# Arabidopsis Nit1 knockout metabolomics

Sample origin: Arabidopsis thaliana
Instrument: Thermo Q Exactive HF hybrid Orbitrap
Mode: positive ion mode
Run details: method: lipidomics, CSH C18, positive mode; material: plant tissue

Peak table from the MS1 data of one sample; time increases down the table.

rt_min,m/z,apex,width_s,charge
3.68,697.6598,1.5e6,2,1
3.68,366.2643,9.1e5,24,-
3.68,476.3296,8.1e5,2,-
3.68,355.3686,7.0e5,2,-
3.68,321.3154,6.7e5,3,-
3.68,710.4993,6.6e5,2,-
3.68,652.4792,5.2e5,2,-
3.68,801.5840,5.1e5,4,-
3.69,410.7785,3.1e6,3,2
3.69,571.4731,2.6e6,2,1
3.69,571.4367,2.3e6,2,1
3.69,848.5301,2.1e6,3,1
3.69,236.1679,2.0e6,28,-
3.69,800.5437,1.3e6,2,1
3.69,432.3841,8.7e5,2,-
3.69,853.4863,7.6e5,3,1
3.69,831.5018,7.3e5,4,-
3.69,200.0740,6.5e5,35,-
3.69,771.4467,6.0e5,2,-
3.69,188.0550,5.8e5,34,-
3.69,874.5590,5.6e5,3,1
3.69,228.1052,4.8e5,35,-
3.70,786.5755,3.6e6,2,1
3.70,957.5562,2.9e6,3,1
3.70,845.5038,2.2e6,3,1
3.70,840.5462,2.0e6,3,1
3.70,952.5998,1.5e6,2,1
3.70,796.5480,1.3e6,3,1
3.70,782.5353,1.2e6,3,1
3.70,131.1626,1.1e6,4,-
3.70,156.1134,9.3e5,47,-
3.70,607.4943,9.1e5,2,1
3.70,806.5327,8.7e5,3,1
3.70,801.4592,6.3e5,5,1
3.70,337.2746,4.9e5,2,-
3.70,187.0578,4.9e5,24,-
3.70,769.5465,4.8e5,2,-
3.70,589.4836,5.1e6,2,1
3.70,778.5233,4.5e6,2,1
3.70,425.8019,4.3e6,3,2
3.70,785.5535,3.7e6,5,-
3.70,395.3678,2.9e6,2,1
3.70,798.5657,2.6e6,3,1
3.70,834.5529,2.3e6,2,1
3.70,714.5086,2.3e6,2,1
3.70,758.4989,2.3e6,3,1
3.70,814.5612,1.4e6,5,1
3.70,890.5896,1.2e6,2,1
3.70,787.5024,1.2e6,2,1
3.70,805.4605,1.1e6,2,-
3.70,569.4577,1.0e6,4,1
3.70,722.5533,9.2e5,3,2
3.70,816.5772,8.9e5,4,1
3.70,763.4531,8.4e5,2,1
3.70,417.3007,8.2e5,6,1
3.70,393.2909,8.1e5,19,-
3.70,413.3781,7.8e5,3,1
3.70,793.4883,7.7e5,2,1
3.70,824.5813,7.6e5,4,1
3.70,206.0896,7.0e5,55,-
3.70,748.5494,6.8e5,2,-
3.70,770.4908,6.7e5,3,1
3.70,824.5415,6.5e5,3,-
3.70,906.5841,6.2e5,2,-
3.70,635.4525,5.9e5,2,1
3.70,789.5124,5.8e5,1,-
3.71,301.1413,1.8e6,3,-
3.71,401.7837,1.1e6,5,2
3.71,435.3476,1.1e6,2,-
3.72,879.7220,1.6e6,2,-
3.72,214.0778,1.2e6,24,-
3.72,214.1021,1.0e6,11,-
3.72,451.3555,9.9e5,2,-
3.72,216.0949,9.2e5,24,-
3.73,945.5561,4.1e6,2,1
3.73,702.2149,3.6e6,2,1
3.73,940.6007,3.6e6,2,1
3.73,409.7812,1.4e6,3,2
3.73,474.4314,9.8e5,2,1
3.73,885.4783,6.4e5,3,1
3.73,130.0654,5.7e5,2,-
3.74,863.4965,2.5e6,3,1
3.74,786.5571,8.9e5,2,-
3.75,730.5030,1.5e6,2,1
3.75,403.3002,7.5e5,3,1
3.75,812.5815,7.4e5,3,1
3.75,550.4169,5.1e5,2,-
3.76,857.5189,4.9e6,3,-
3.76,533.4149,7.7e5,3,1
3.76,459.3627,6.3e5,3,-
3.76,137.8536,6.0e5,3,-
3.76,902.5799,5.8e5,2,-
3.76,345.2580,5.2e5,3,-
3.76,307.2425,4.8e5,3,1
3.76,879.5010,2.3e6,3,1
3.76,214.0803,9.7e5,7,-
3.76,583.4370,5.1e5,3,1
3.77,772.5497,3.9e6,2,1
3.77,726.5081,2.5e6,3,1
3.77,860.6022,2.2e6,2,1
3.77,389.1348,1.7e6,3,1
3.77,567.4206,1.4e6,4,-
3.77,613.4268,1.3e6,4,1
3.77,816.5390,1.1e6,4,1
3.77,667.4327,8.4e5,3,1
3.77,776.5813,7.8e5,2,1
3.77,646.4448,6.6e5,3,1
3.77,404.3739,5.7e5,2,-
3.78,808.5500,4.6e6,4,1
3.78,337.2741,4.0e6,3,1
3.78,767.4708,3.0e6,2,1
3.78,306.2795,2.9e6,2,1
3.78,404.7784,1.9e6,4,2
3.78,784.5128,1.6e6,2,1
3.78,757.5507,1.4e6,2,1
3.78,722.5134,1.3e6,3,1
3.78,785.5869,1.2e6,2,1
3.78,595.4732,8.5e5,3,1
3.78,714.5075,7.2e5,4,1
3.78,519.4051,7.0e5,2,-
3.78,832.6071,6.8e5,3,1
3.78,778.5372,6.4e5,2,1
3.78,408.7736,5.6e5,5,-
3.78,580.4581,5.1e6,3,1
3.78,776.5215,1.4e6,6,1
3.78,820.5227,8.2e5,3,1
3.79,559.4367,2.7e6,3,1
3.79,1147.8367,6.4e5,2,1
3.80,585.4121,3.5e6,3,1
3.80,766.5487,2.2e6,3,1
3.80,796.5501,1.0e6,3,1
3.80,759.4450,9.3e5,3,1
3.81,836.5297,1.1e6,2,1
3.81,559.4726,1.1e6,2,1
3.81,734.4986,1.0e6,2,1
3.81,489.3941,8.9e5,3,1
3.81,957.5567,8.6e5,3,1
3.81,293.1750,8.5e5,6,1
3.81,545.4569,7.5e5,3,1
3.81,819.5029,6.0e5,2,-
3.81,312.3265,5.8e5,2,-
3.81,841.4846,5.5e5,2,1
3.81,952.6008,5.3e5,3,1
3.81,422.3254,5.1e5,7,-
3.81,782.4980,3.5e6,3,1
3.81,660.4274,1.4e6,2,1
3.81,413.2667,1.1e6,3,-
3.81,770.5335,6.9e5,4,1
3.81,325.2209,6.7e5,10,-
3.81,804.4792,5.7e5,2,-
3.81,159.0113,5.7e5,35,-
3.81,760.5135,5.0e5,4,1
3.82,615.3687,4.4e6,3,1
3.82,506.4211,4.3e6,7,1
3.82,702.4741,3.0e6,2,1
3.82,520.4369,9.5e5,7,1
3.82,492.4054,6.2e5,9,1
3.83,597.4133,1.6e6,2,1
3.83,463.3537,1.2e6,3,1
3.83,859.6063,5.1e5,3,-
3.83,247.1669,4.8e5,24,-
3.83,421.3223,3.7e6,6,-
3.83,163.1331,1.7e6,65,-
3.83,188.3782,6.4e5,3,-
3.83,214.1055,4.8e5,4,-
3.84,592.4578,3.3e6,2,1
3.84,395.3675,2.2e6,2,1
3.84,884.5562,1.7e6,2,1
3.84,188.1274,1.4e6,3,-
3.84,804.5396,1.2e6,3,1
3.84,956.6307,1.1e6,2,-
3.84,188.1328,1.0e6,3,-
3.84,816.5765,9.0e5,2,1
3.85,232.1458,6.0e5,2,-
3.86,413.8017,5.3e5,1,-
3.86,791.5393,4.9e6,2,-
3.86,790.5587,4.2e6,2,-
3.86,730.4992,3.5e6,4,-
3.86,309.2426,2.3e6,4,-
3.86,834.6123,2.3e6,3,-
3.86,569.4501,2.3e6,3,-
3.86,711.4805,1.2e6,5,-
3.87,333.2425,2.6e6,4,-
3.87,128.0621,1.1e6,3,-
3.87,353.2688,1.1e6,3,-
3.88,337.2742,2.8e6,5,-
3.88,233.1902,2.6e6,3,-
3.88,765.4279,2.3e6,2,-
3.88,729.4943,4.7e6,3,-
3.88,146.3600,4.5e6,4,-
3.88,146.3637,3.4e6,3,-
3.88,469.2800,2.1e6,2,-
3.88,765.9186,2.0e6,2,-
3.88,131.0855,1.7e6,3,-
3.88,731.5015,1.5e6,3,-
3.88,515.3736,1.4e6,3,-
3.88,146.6144,1.3e6,3,-
3.88,215.1796,1.3e6,3,-
3.88,191.8816,5.8e5,2,-
3.89,304.2109,2.8e6,4,-
3.89,305.2113,2.2e6,3,-
3.89,602.4767,2.0e6,3,-
3.89,146.6109,1.7e6,3,-
3.89,214.0948,1.6e6,2,-
3.91,503.3740,6.8e5,6,-
3.92,184.0734,2.9e6,2,-
3.94,215.0879,5.6e5,5,-
3.94,153.3716,5.3e5,2,-
3.95,595.4744,4.8e6,5,1
3.95,238.9080,3.4e6,3,-
3.95,775.5368,2.1e6,3,1
3.95,757.5256,1.3e6,2,-
3.95,153.3680,9.5e5,3,-
3.95,937.5879,5.2e5,2,-
3.95,826.5963,3.1e6,4,1
3.95,710.4770,2.8e6,4,1
3.96,982.6469,2.5e6,3,1
3.97,411.7860,4.7e6,2,2
3.97,830.5547,1.0e6,2,-
3.97,591.4989,2.2e6,2,1
3.97,208.6313,2.0e6,2,-
3.97,764.0175,1.7e6,1,-
3.97,208.6377,1.2e6,2,-
3.97,413.8020,1.1e6,2,-
3.97,630.5104,1.0e6,3,-
3.97,208.8823,8.7e5,2,-
3.97,852.6113,5.8e5,1,-
3.97,208.8881,5.7e5,2,-
3.97,809.5525,5.7e5,3,-
3.97,817.5134,5.5e5,2,-
3.98,752.5315,4.8e6,2,1
3.98,792.5260,1.8e6,2,-
3.98,787.5237,1.3e6,4,-
3.98,464.3743,7.1e5,2,-
3.98,774.5650,7.0e5,4,-
3.98,445.3678,6.7e5,2,-
3.99,830.5931,1.3e6,3,1
4.00,142.8654,4.0e6,3,-
4.00,190.1304,3.7e6,3,-
4.00,190.3755,2.7e6,3,-
4.00,142.8690,2.6e6,3,-
4.00,415.2252,1.9e6,3,-
4.00,190.3811,1.8e6,3,-
4.00,143.1162,1.7e6,3,-
4.00,311.2585,1.6e6,3,-
4.00,185.8683,1.5e6,3,-
4.00,725.4749,1.5e6,2,1
4.00,433.3317,1.4e6,7,-
4.00,465.2616,1.4e6,2,-
4.00,143.1198,1.0e6,3,-
4.00,185.8735,9.8e5,3,-
4.00,447.2513,7.6e5,3,-
4.00,186.1193,6.7e5,3,-
4.00,190.6265,6.2e5,3,-
4.00,507.2726,6.1e5,3,-
4.00,810.5616,5.6e5,3,-
4.00,858.6225,5.3e5,2,-
4.01,765.4723,3.4e6,6,1
4.01,212.6327,4.8e5,3,-
4.02,764.0178,1.2e6,4,1
4.03,141.0006,3.4e6,10,-
4.03,429.3734,1.1e6,3,-
4.03,714.5158,6.3e5,2,-
4.03,233.1124,5.3e5,2,-
4.04,184.1197,7.9e5,3,-
4.04,159.0306,6.7e5,7,-
4.04,184.1249,5.4e5,2,-
4.04,392.7784,3.7e6,3,2
4.04,772.5496,1.6e6,2,1
4.04,616.3723,5.7e5,2,-
4.05,860.5578,5.2e6,4,1
4.05,792.5630,3.3e6,2,-
4.05,942.6162,2.3e6,2,1
4.05,859.5344,2.2e6,3,-
4.05,750.5072,1.8e6,3,1
4.05,802.5963,1.4e6,2,1
4.05,907.5231,1.2e6,2,1
4.05,806.5400,1.1e6,2,1
4.05,808.5499,9.8e5,3,-
4.05,816.5402,7.1e5,2,-
4.05,824.5411,7.1e5,2,1
4.05,150.0269,1.8e6,16,1
4.05,855.5007,1.5e6,3,1
4.05,780.5166,8.8e5,3,1
4.05,437.4107,8.6e5,3,-
4.05,390.7629,7.5e5,3,2
4.05,182.1275,7.4e5,2,-
4.05,947.5718,7.4e5,2,1
4.05,774.5649,7.3e5,3,1
4.05,182.1327,4.9e5,2,-
4.07,410.7785,1.6e6,4,2
4.07,599.4684,1.2e6,3,1
4.07,217.0890,9.3e5,22,-
4.07,216.0952,7.7e5,15,-
4.07,478.3898,5.6e5,7,-
4.08,806.5807,1.1e6,3,1
4.08,160.0759,9.7e5,3,-
4.08,622.4452,9.5e5,3,1
4.08,187.0619,8.4e5,9,-
4.08,156.1133,6.8e5,7,-
4.08,464.3739,4.8e5,3,-
4.09,205.0862,5.2e6,16,1
4.09,324.2173,3.9e6,7,1
4.09,959.5714,2.7e6,6,1
4.09,780.4808,2.2e6,3,1
4.09,816.5762,9.8e5,3,1
4.09,752.5317,7.9e5,2,1
4.09,881.5171,6.7e5,4,1
4.09,338.3421,6.5e5,11,1
4.09,200.0741,5.9e5,11,-
4.09,561.4161,5.2e5,3,1
4.09,258.0979,5.1e5,8,-
4.10,768.5640,2.8e6,3,1
4.10,561.4525,2.3e6,3,1
4.10,722.5346,2.0e6,2,1
4.10,194.1543,1.8e6,18,1
4.10,163.1330,1.6e6,17,1
4.10,236.1679,1.6e6,12,1
4.10,615.3693,1.3e6,5,-
4.10,436.3427,1.1e6,7,1
4.10,798.5660,9.3e5,3,1
4.10,300.1450,9.2e5,10,-
4.10,832.5709,7.3e5,3,1
4.10,757.4878,6.1e5,2,-
4.10,726.5078,5.6e5,3,-
4.10,159.0112,5.3e5,9,-
4.10,761.4616,5.2e5,3,1
4.10,774.5070,5.2e5,2,1
4.10,597.4892,5.0e5,7,1
4.10,561.4886,9.1e5,4,1
4.10,838.5467,8.7e5,4,-
4.10,800.5803,7.8e5,3,1
4.10,748.5487,5.8e5,3,-
4.10,311.2586,5.3e5,3,-
4.11,214.0778,1.1e6,14,-
4.11,232.1199,1.1e6,12,-
4.11,187.0578,4.9e5,9,-
4.12,403.7707,3.7e6,3,2
4.12,806.5332,3.0e6,3,1
4.12,408.7735,6.2e5,2,2
4.13,776.5210,4.6e6,3,1
4.13,784.5112,2.7e6,6,1
4.13,301.1412,1.5e6,5,1
4.13,717.4483,6.4e5,3,1
4.14,724.4920,2.3e6,3,1
4.14,750.5056,2.2e6,2,1
4.14,795.5035,1.6e6,4,1
4.14,366.2642,7.7e5,11,-
4.14,973.5863,6.7e5,2,-
4.14,802.5956,6.5e5,2,1
4.14,714.4989,5.2e5,7,-
4.14,242.1210,5.1e5,8,-
4.14,738.5296,7.5e5,2,1
4.14,968.6321,7.1e5,3,1
4.14,182.1276,6.5e5,3,-
4.15,776.2331,3.0e6,2,1
4.15,909.5545,1.4e6,3,1
4.15,521.4574,7.9e5,3,-
4.15,716.5250,7.4e5,5,1
4.15,350.2546,6.2e5,9,-
4.15,893.5897,6.0e5,2,-
4.15,689.5358,4.9e5,3,-
4.16,904.5998,3.2e6,3,1
4.16,188.6314,2.2e6,4,-
4.16,188.6368,1.5e6,4,2
4.16,806.5577,1.3e6,2,1
4.16,812.5797,1.2e6,3,1
4.16,188.8821,1.1e6,4,-
4.16,188.8875,6.6e5,4,-
4.16,228.1052,5.8e5,8,-
4.16,958.6460,5.5e5,3,1
4.16,710.4994,5.2e5,2,-
4.16,554.4942,5.0e5,3,-
4.16,767.4847,4.3e6,3,1
4.16,790.5606,3.4e6,2,-
4.16,698.4759,1.1e6,3,1
4.16,832.6076,5.9e5,2,-
4.17,190.6288,8.4e5,3,-
4.17,190.6342,5.5e5,3,-
4.17,748.5395,5.3e5,3,-
4.18,670.4691,3.1e6,2,1
4.18,686.4760,2.9e6,3,1
4.18,433.3317,7.8e5,2,-
4.18,143.3694,7.0e5,3,-
4.18,435.3603,6.9e5,2,-
4.18,551.4251,6.7e5,1,-
4.18,143.3729,5.5e5,3,-
4.18,844.5690,4.9e5,3,-
4.18,450.4311,4.9e5,2,-
4.19,793.5594,3.2e6,3,-
4.19,787.4772,1.1e6,3,1
4.19,447.3473,1.0e6,6,1
4.19,836.5810,6.3e5,2,-
4.19,695.4657,6.3e5,2,-
4.19,810.5384,1.1e6,2,-
4.19,236.0742,8.1e5,14,-
4.19,772.5470,5.4e5,2,1
4.20,340.3579,7.6e5,2,-
4.20,192.1398,4.9e5,3,-
4.21,337.2739,4.8e6,2,-
